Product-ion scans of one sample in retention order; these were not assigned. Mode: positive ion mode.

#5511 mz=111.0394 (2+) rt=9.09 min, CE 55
<pre>
68.9529; 53
68.9979; 51
69.0707; 74
70.9426; 100
88.9530; 45
96.5315; 54
105.0036; 38
105.5367; 73
202.7748; 95
202.7862; 61
</pre>

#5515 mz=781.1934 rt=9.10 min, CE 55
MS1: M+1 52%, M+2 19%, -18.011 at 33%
<pre>
56.9656; 44
131.0018; 17
178.0779; 22
179.0858; 34
241.0536; 99
255.0329; 33
259.0643; 29
267.0693; 18
273.0434; 100
291.0538; 19
</pre>

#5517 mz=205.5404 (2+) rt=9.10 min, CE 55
<pre>
56.9656; 11
128.0021; 32
146.0126; 31
149.0235; 4
158.0126; 13
169.0286; 6
176.0232; 21
178.0779; 60
179.0858; 100
180.0891; 16
</pre>

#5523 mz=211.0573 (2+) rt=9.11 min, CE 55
<pre>
56.9657; 22
70.0658; 17
143.9745; 10
145.9900; 8
165.0699; 8
173.9851; 10
178.0779; 69
179.0862; 100
180.0892; 31
182.0685; 13
</pre>

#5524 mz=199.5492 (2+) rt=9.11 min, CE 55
<pre>
74.0972; 100
125.0029; 57
128.0020; 32
144.0332; 34
146.0126; 33
153.0700; 47
154.0284; 32
155.0766; 80
178.0780; 63
179.0860; 98
</pre>

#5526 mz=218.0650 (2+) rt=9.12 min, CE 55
<pre>
56.9657; 8
138.9948; 7
141.9952; 11
177.0699; 12
178.0780; 52
179.0860; 100
180.0892; 21
186.9615; 21
204.9713; 14
304.8699; 17
</pre>

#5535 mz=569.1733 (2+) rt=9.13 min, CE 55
<pre>
104.0533; 8
133.0319; 5
165.0701; 5
178.0779; 46
179.0858; 100
180.0891; 15
190.0385; 3
255.0868; 8
280.0821; 4
356.1167; 5
</pre>

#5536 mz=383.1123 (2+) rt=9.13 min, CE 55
<pre>
56.9657; 13
70.0659; 16
86.0971; 15
112.0762; 5
127.0869; 5
129.1025; 13
130.0178; 5
178.0780; 40
179.0860; 100
180.0892; 49
</pre>

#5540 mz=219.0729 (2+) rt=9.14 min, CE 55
<pre>
105.0705; 13
120.0812; 13
161.1329; 13
165.0700; 18
178.0781; 86
179.0861; 100
180.0893; 30
203.1429; 49
203.5270; 36
304.8710; 27
</pre>

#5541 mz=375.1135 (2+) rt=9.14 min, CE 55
<pre>
56.0503; 4
57.0707; 4
88.0763; 5
178.0779; 45
179.0860; 100
180.0893; 33
181.0924; 10
202.9910; 5
241.0536; 8
273.0438; 8
</pre>

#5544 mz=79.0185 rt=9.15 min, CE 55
<pre>
50.6064; 21
53.0030; 16
53.0394; 21
56.9656; 100
60.0452; 18
68.5765; 16
71.3790; 16
72.9379; 33
76.5159; 27
79.0219; 15
</pre>

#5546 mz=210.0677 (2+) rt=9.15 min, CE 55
<pre>
56.9656; 28
144.0334; 5
146.0491; 9
156.0334; 8
172.0283; 5
174.0439; 7
178.0778; 55
179.0858; 100
180.0891; 17
181.0649; 8
</pre>

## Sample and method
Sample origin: Bacteroides fragilis
Mass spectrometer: Thermo Q-Exactive HF
Study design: Stable isotope-resolved metabolomics of polyamine biosynthesis by gut microbes. Fecal microbes from healthy humans and mice, and single Bacteroides strains, were incubated anaerobically with 13C-labelled inulin. Human and mouse microbiomes are compared.
Preparation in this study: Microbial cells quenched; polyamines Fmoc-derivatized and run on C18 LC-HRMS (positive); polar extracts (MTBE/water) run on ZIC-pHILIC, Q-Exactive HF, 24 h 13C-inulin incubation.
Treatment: 13C-labelled inulin tracer
Time: 24 h
Strain: ATCC 25285
Method: Fmoc-derivatization-LC-HRMS
Material: microbial cells
Data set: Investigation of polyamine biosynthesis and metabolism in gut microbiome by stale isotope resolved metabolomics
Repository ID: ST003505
